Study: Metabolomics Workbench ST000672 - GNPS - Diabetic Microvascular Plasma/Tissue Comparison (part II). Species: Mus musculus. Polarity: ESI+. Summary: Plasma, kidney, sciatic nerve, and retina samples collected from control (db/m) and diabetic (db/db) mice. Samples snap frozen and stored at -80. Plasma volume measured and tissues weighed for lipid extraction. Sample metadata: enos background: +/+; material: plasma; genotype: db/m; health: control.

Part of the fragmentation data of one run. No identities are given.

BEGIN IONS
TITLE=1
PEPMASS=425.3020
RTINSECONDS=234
57.0743 12
172.9840 11
215.1074 2
239.1458 8
258.9832 11
285.1829 24
341.2358 9
365.2719 27
369.2357 32
408.1555 14
408.3358 27
425.3055 100
END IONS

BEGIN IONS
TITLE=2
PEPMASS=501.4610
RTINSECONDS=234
59.0658 12
88.1148 72
151.0770 15
227.1249 24
413.2679 100
441.2932 8
442.2306 25
501.4588 75
END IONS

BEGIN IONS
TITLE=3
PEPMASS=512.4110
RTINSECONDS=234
88.1125 41
89.0624 33
133.0842 33
177.1061 4
177.1193 13
239.1514 20
327.2031 100
327.2303 17
372.9864 18
452.3167 7
484.2849 7
495.3987 32
END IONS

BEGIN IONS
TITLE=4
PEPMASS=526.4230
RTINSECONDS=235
88.1095 6
88.1171 20
100.1099 20
102.1263 15
184.0686 2
227.1973 5
327.1918 6
327.2047 15
365.2746 53
413.2598 3
425.2958 28
449.0836 11
463.4185 4
491.4379 15
526.4295 100
END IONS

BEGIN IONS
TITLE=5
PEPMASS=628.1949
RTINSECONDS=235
73.0482 2
149.0429 2
191.0034 3
207.0334 15
223.0657 26
241.0736 3
250.9631 2
266.9996 28
281.0524 20
297.0827 10
341.0184 19
355.0715 98
371.0999 100
389.1136 3
429.0857 25
445.1242 32
446.9685 5
460.9540 9
593.1561 5
593.1860 2
611.1626 13
628.1972 61
END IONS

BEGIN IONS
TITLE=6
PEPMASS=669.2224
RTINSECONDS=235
59.0640 19
279.0858 3
279.1023 7
279.1808 3
413.2727 4
531.0262 7
547.2183 2
669.2299 100
END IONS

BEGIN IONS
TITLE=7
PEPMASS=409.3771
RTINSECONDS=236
57.0725 3
71.0879 3
113.1311 2
149.0231 100
150.0268 49
167.0337 15
168.0366 5
262.1550 3
279.1588 4
280.1602 9
392.2878 71
409.3772 25
END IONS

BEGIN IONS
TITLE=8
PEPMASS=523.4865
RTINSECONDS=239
59.0650 17
88.1139 4
104.1099 5
132.1394 100
133.1417 27
173.0888 6
184.0762 21
436.2641 10
440.3167 13
463.2574 3
488.4122 3
505.4654 14
END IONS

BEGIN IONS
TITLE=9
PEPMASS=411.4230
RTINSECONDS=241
88.1142 46
95.0875 15
125.1374 3
149.0300 18
149.1351 9
151.0236 26
299.1653 17
310.1697 9
351.2542 35
351.2709 14
355.2253 100
355.2474 9
394.2930 5
394.3841 10
411.4208 75
END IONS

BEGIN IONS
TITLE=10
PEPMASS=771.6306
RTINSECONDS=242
102.1278 9
184.0732 7
392.2483 5
413.2719 13
492.3676 36
493.3670 7
740.6841 2
771.6328 100
END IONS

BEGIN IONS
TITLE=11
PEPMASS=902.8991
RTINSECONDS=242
649.2092 2
689.2449 3
767.2927 6
768.2928 6
807.3221 4
808.3257 5
885.3679 60
886.3701 100
887.3750 4
902.8925 2
END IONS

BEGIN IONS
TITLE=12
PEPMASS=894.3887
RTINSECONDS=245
649.2137 3
650.2137 2
689.2454 4
690.2461 3
767.2710 2
767.2979 6
768.2996 7
807.3237 9
808.3306 6
869.3786 9
885.3677 100
886.3730 94
887.3762 10
894.3865 33
END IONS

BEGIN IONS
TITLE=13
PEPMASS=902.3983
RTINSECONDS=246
649.2116 4
689.2432 4
767.2894 11
807.3212 8
885.3660 100
886.3674 4
902.3931 11
END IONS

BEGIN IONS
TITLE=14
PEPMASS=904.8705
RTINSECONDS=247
691.2457 2
768.3016 3
769.2967 7
770.2950 3
809.3301 6
810.3320 3
885.3679 26
886.3704 8
887.3752 100
888.3763 91
904.8748 7
END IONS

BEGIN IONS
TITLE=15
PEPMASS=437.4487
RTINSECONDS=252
57.0734 2
71.0869 4
88.1130 22
100.1145 3
113.1318 3
149.0241 69
150.0271 33
167.0334 12
168.0381 5
241.1226 4
250.2027 2
256.9641 4
261.1518 8
262.1540 4
269.1151 5
279.1628 5
279.2126 6
280.1620 14
350.2151 3
350.3455 7
377.2779 18
377.3210 3
377.3557 7
391.2778 3
391.2955 6
392.2891 100
396.2941 4
437.4467 18
END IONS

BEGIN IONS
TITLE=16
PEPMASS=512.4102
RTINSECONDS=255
57.0708 3
88.1136 24
89.0668 1
133.0859 3
177.1119 1
245.1562 6
259.1851 2
271.1658 1
285.1880 5
313.1806 8
327.1963 14
341.2447 12
351.2463 5
369.2436 23
392.2760 2
397.3125 5
411.2720 1
425.3073 61
425.3413 2
452.1903 2
512.4131 100
END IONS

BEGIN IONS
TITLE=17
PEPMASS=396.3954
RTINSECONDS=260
59.0634 100
88.1137 4
154.0301 3
172.0410 3
295.2055 2
309.2210 4
336.1869 2
338.3422 9
350.3450 2
351.3428 2
379.2952 3
379.3203 3
379.3580 5
396.3954 92
END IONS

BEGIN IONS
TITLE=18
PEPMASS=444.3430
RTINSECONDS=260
57.0727 2
88.1136 4
89.0625 4
95.0863 3
100.1087 2
102.1292 2
121.0671 4
123.1202 3
132.1400 3
175.9229 6
185.0600 6
185.1185 9
203.0717 36
217.9610 3
235.9766 7
239.2378 9
259.1335 22
277.2146 3
315.1900 58
317.1860 2
324.0027 2
325.2477 3
360.3125 5
371.2581 40
383.2902 6
384.1252 2
399.2547 2
399.3477 2
409.2492 2
409.3320 2
409.3702 10
426.3591 2
427.3031 31
427.3262 15
427.3780 23
444.3402 100
END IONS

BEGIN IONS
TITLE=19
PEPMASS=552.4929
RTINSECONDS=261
88.1144 8
89.0615 5
100.1145 4
104.1075 5
133.0891 5
177.1133 5
184.0722 16
221.1387 3
283.1703 2
283.1837 2
317.1069 3
341.3403 4
360.3381 2
481.4548 3
489.4555 4
491.2526 2
492.2385 4
492.2667 4
492.3105 2
499.4500 23
517.4636 37
534.2665 5
534.3898 5
534.4738 6
535.4603 100
535.4989 4
END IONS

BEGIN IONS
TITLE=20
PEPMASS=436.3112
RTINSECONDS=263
57.0718 3
71.0876 4
88.1099 2
113.1322 4
121.0314 2
149.0238 85
167.0349 13
184.0719 4
261.1431 6
279.1568 14
309.2391 2
312.9481 2
312.9696 4
326.9896 2
353.2078 3
359.0037 2
374.2735 14
376.2885 71
391.2851 89
394.3062 3
419.3200 6
436.3131 100
END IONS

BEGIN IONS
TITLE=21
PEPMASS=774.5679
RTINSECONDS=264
184.0733 25
756.5527 100
774.5602 87
END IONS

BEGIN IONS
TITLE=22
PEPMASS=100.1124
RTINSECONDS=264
53.0428 5
55.0576 93
55.0805 2
58.0671 2
83.0878 100
100.1152 96
END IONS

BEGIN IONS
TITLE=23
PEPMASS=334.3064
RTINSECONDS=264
97.0668 22
273.9784 100
317.2579 81
317.2843 54
END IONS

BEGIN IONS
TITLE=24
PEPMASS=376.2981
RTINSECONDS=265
88.1113 1
88.1169 2
166.0571 2
206.1349 3
236.1312 4
256.9666 13
257.9686 2
290.1851 3
295.1919 4
335.3052 4
341.3037 8
341.3141 10
374.2820 3
376.2954 100
END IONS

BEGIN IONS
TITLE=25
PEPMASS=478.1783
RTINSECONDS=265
88.1136 100
207.0337 5
221.0822 4
223.0637 5
265.0204 3
267.0008 8
281.0523 16
297.0836 7
355.0716 19
371.1028 26
478.1799 7
END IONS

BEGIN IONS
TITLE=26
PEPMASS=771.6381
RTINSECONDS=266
88.1128 16
102.1305 4
184.0770 5
338.3449 2
413.2552 18
434.2482 17
434.3283 7
434.3394 12
478.3566 100
668.1933 6
END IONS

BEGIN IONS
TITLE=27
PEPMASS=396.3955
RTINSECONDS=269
59.0636 100
303.3048 3
321.3161 4
338.3438 39
379.3402 4
396.3936 63
END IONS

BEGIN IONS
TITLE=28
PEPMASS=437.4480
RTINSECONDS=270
55.0568 5
83.0882 11
88.1141 5
98.9766 3
100.1137 100
149.0221 8
150.0276 6
241.1227 6
375.2697 5
377.2922 42
392.2832 10
419.3843 3
437.4470 82
END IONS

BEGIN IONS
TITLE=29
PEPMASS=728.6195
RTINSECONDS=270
113.1337 3
149.0236 35
167.0348 8
261.1481 4
279.1584 10
391.2843 100
728.6191 7
END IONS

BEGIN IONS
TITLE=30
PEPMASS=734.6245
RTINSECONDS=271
173.0406 4
285.1683 10
397.2928 100
415.3061 4
734.6241 50
END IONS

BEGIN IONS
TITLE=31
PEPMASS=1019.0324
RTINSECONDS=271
343.3490 4
344.3499 100
681.6840 66
END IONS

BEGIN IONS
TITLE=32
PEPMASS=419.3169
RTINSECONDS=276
57.0739 8
71.0877 19
85.0987 15
121.0256 3
127.1490 24
149.0221 85
167.0358 11
275.1608 11
275.1765 5
293.1741 34
358.9535 7
419.3182 100
END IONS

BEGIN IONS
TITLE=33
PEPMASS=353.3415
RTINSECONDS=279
88.1155 25
116.0347 10
125.1127 20
127.0843 100
155.1108 11
197.0831 50
210.1637 39
232.9183 14
236.1994 82
279.2614 15
293.0462 46
293.1513 30
293.2987 30
317.2254 47
END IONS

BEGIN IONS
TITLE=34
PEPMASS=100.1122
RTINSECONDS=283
53.0412 3
55.0578 100
58.0678 2
83.0877 74
100.1154 81
END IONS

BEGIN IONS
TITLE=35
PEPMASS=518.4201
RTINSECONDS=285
83.0863 2
100.1140 35
268.9729 4
268.9809 7
286.9986 1
369.3499 30
459.2724 3
518.4248 100
END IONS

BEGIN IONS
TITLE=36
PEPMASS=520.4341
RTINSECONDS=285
88.1162 9
102.1293 98
104.1137 9
184.0732 5
502.3341 13
503.3136 35
503.3754 4
520.4344 100
END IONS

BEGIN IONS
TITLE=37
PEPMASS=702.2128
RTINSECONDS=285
73.0481 1
149.0432 3
207.0297 6
223.0690 11
265.0210 1
267.0029 13
280.1701 2
281.0522 18
297.0847 11
315.0991 5
324.9798 3
341.0175 28
355.0718 65
371.1030 55
389.1142 1
415.0302 3
429.0898 44
445.1196 40
463.1324 2
519.1410 7
667.1793 14
702.2126 100
END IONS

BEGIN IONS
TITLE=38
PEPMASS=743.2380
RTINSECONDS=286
59.0623 14
390.2952 4
743.2402 100
END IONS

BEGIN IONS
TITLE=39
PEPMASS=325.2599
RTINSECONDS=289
88.1138 86
180.1702 40
208.1640 29
223.1106 100
266.1593 16
308.2222 9
325.2616 63
END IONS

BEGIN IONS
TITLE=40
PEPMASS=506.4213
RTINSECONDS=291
88.1135 89
116.1448 4
123.1170 3
312.9820 6
326.9633 28
330.9960 5
373.0334 2
419.2414 2
433.0956 3
433.3874 6
446.3755 2
471.2243 3
506.4225 100
END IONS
